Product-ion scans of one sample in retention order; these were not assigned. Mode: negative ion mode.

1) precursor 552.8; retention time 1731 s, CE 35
310.9 [135]; 458.0 [90]; 469.0 [149]; 485.1 [106]; 492.6 [150]; 498.8 [366]; 499.4 [66]; 506.8 [353]; 508.7 [66]; 509.3 [51]; 525.2 [293]; 534.8 [999]; 543.9 [457]

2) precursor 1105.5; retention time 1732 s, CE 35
744.0 [226]; 894.0 [590]; 1047.4 [661]; 1086.0 [999]

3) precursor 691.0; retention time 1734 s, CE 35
490.3 [316]; 501.3 [304]; 598.8 [163]; 601.2 [347]; 602.8 [153]; 634.9 [273]; 644.6 [999]; 684.2 [474]

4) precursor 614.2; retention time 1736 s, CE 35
478.0 [633]; 479.6 [561]; 521.9 [290]; 526.0 [634]; 545.6 [230]; 567.9 [822]; 571.0 [658]; 595.9 [999]; 596.8 [444]; 604.8 [945]

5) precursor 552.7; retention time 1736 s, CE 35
207.9 [113]; 306.4 [167]; 402.9 [179]; 439.0 [499]; 455.3 [351]; 458.6 [348]; 461.1 [142]; 463.0 [98]; 464.7 [258]; 479.0 [133]; 504.7 [612]; 506.8 [290]; 508.0 [999]; 510.5 [133]; 520.2 [328]; 523.3 [77]; 534.9 [759]; 552.7 [157]

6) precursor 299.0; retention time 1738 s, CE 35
207.2 [19]; 253.1 [999]; 255.0 [19]; 271.1 [13]; 281.4 [35]

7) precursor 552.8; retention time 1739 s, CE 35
318.1 [468]; 417.2 [745]; 485.3 [186]; 506.1 [848]; 506.8 [999]; 508.3 [234]; 510.8 [205]; 523.4 [206]; 535.0 [729]; 545.5 [633]

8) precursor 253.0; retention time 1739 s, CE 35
207.0 [999]; 208.9 [50]; 235.1 [24]

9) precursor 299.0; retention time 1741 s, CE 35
207.0 [17]; 253.0 [999]; 255.0 [24]; 280.8 [35]

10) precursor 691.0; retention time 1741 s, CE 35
570.6 [310]; 626.5 [751]; 630.2 [641]; 644.8 [947]; 646.5 [534]; 664.1 [207]; 671.5 [999]; 673.0 [396]; 682.1 [964]; 691.2 [182]

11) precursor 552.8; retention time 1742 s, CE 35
505.9 [281]; 506.8 [999]; 507.5 [187]; 509.0 [232]; 520.5 [568]; 529.8 [718]; 532.0 [834]; 533.4 [384]; 534.3 [686]; 553.1 [316]

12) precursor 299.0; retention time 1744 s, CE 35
207.0 [22]; 253.1 [999]; 254.8 [61]; 281.1 [18]

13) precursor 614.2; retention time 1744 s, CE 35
305.8 [124]; 307.7 [225]; 412.3 [201]; 513.0 [397]; 516.7 [285]; 523.6 [117]; 548.8 [252]; 551.9 [568]; 556.9 [110]; 567.9 [999]; 570.9 [389]; 571.8 [353]; 587.0 [478]; 596.1 [240]

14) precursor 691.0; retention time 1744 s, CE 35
539.7 [191]; 585.5 [999]; 599.0 [656]; 600.8 [507]; 645.1 [188]; 658.9 [994]; 662.7 [156]; 682.4 [408]; 690.7 [792]

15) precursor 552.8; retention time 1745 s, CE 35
406.6 [202]; 478.8 [999]; 496.6 [768]; 509.0 [266]; 513.8 [233]; 517.1 [131]; 534.8 [96]; 543.4 [253]

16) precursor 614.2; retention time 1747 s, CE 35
568.0 [537]; 569.1 [74]; 569.9 [402]; 570.7 [174]; 578.5 [614]; 596.0 [415]; 598.3 [160]; 607.1 [999]

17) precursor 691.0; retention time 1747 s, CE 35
600.8 [406]; 656.6 [282]; 663.1 [410]; 669.7 [93]; 672.8 [999]; 673.8 [61]

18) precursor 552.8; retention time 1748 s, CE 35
460.1 [51]; 463.0 [124]; 489.1 [287]; 506.4 [999]; 507.1 [128]; 508.9 [509]; 531.3 [165]; 534.4 [591]; 538.0 [106]; 543.1 [400]; 552.9 [522]

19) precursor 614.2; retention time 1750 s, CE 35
467.6 [164]; 498.0 [164]; 527.0 [999]; 528.7 [104]; 541.7 [97]; 543.8 [284]; 560.9 [479]; 569.8 [670]; 570.6 [141]; 592.3 [142]; 595.6 [335]; 596.9 [446]; 606.6 [439]

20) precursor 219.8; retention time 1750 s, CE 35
132.0 [14]; 138.0 [17]; 139.1 [11]; 142.9 [42]; 159.2 [24]; 172.6 [28]; 173.9 [73]; 175.0 [37]; 175.9 [81]; 182.0 [46]; 182.8 [83]; 184.1 [11]; 191.0 [19]; 201.1 [488]; 201.9 [999]; 204.8 [256]; 206.0 [13]; 220.2 [71]

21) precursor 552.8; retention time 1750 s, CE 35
407.2 [89]; 478.9 [48]; 483.3 [152]; 494.9 [345]; 506.6 [999]; 508.4 [106]; 517.4 [62]; 525.5 [304]; 534.3 [405]; 537.6 [380]; 544.3 [327]

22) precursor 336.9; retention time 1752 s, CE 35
146.9 [128]; 190.9 [999]; 263.0 [125]; 290.9 [75]; 292.9 [745]; 319.1 [16]

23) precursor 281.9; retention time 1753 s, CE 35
125.8 [10]; 223.1 [13]; 236.0 [999]; 238.0 [157]; 245.9 [65]; 263.9 [38]; 265.1 [14]

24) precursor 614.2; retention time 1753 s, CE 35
262.0 [89]; 388.0 [252]; 422.9 [310]; 469.7 [552]; 496.8 [181]; 542.2 [192]; 554.6 [68]; 567.8 [338]; 569.8 [166]; 577.7 [999]; 585.8 [80]; 596.4 [319]; 604.9 [263]

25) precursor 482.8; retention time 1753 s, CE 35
191.0 [48]; 227.2 [27]; 334.8 [37]; 335.7 [20]; 336.9 [999]; 367.2 [25]; 392.2 [22]; 408.8 [20]; 413.1 [73]; 424.8 [58]; 426.5 [40]; 437.0 [262]; 438.9 [129]; 451.6 [59]; 460.1 [35]; 464.0 [140]; 464.9 [184]; 473.5 [31]

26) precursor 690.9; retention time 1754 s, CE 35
618.2 [362]; 639.7 [511]; 667.7 [401]; 668.4 [999]; 672.8 [464]; 683.9 [586]

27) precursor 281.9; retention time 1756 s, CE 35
217.9 [15]; 220.0 [12]; 235.9 [999]; 237.9 [63]; 245.9 [30]; 253.2 [12]; 254.0 [14]; 263.9 [63]; 266.0 [20]; 273.6 [21]

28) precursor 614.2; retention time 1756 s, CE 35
368.0 [359]; 445.1 [485]; 524.0 [999]; 566.8 [918]; 570.2 [378]; 570.9 [317]; 577.8 [329]; 591.9 [628]; 596.2 [767]

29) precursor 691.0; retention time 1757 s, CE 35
308.1 [89]; 388.3 [94]; 598.8 [120]; 644.8 [235]; 647.0 [68]; 651.5 [364]; 655.0 [284]; 659.1 [491]; 662.8 [68]; 667.8 [999]; 672.8 [275]; 682.8 [295]

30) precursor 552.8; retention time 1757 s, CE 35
183.0 [388]; 381.2 [777]; 405.2 [786]; 408.7 [999]; 428.2 [398]; 465.0 [845]; 481.1 [593]; 494.9 [644]; 506.5 [935]; 515.0 [214]; 521.4 [642]; 527.1 [917]; 529.4 [495]; 530.3 [496]; 535.3 [229]; 545.3 [278]

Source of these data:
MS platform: LTQ-FT (Thermo Fisher Scientific)
Run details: blank or medium control
Title: LC-MS analysis of parsley
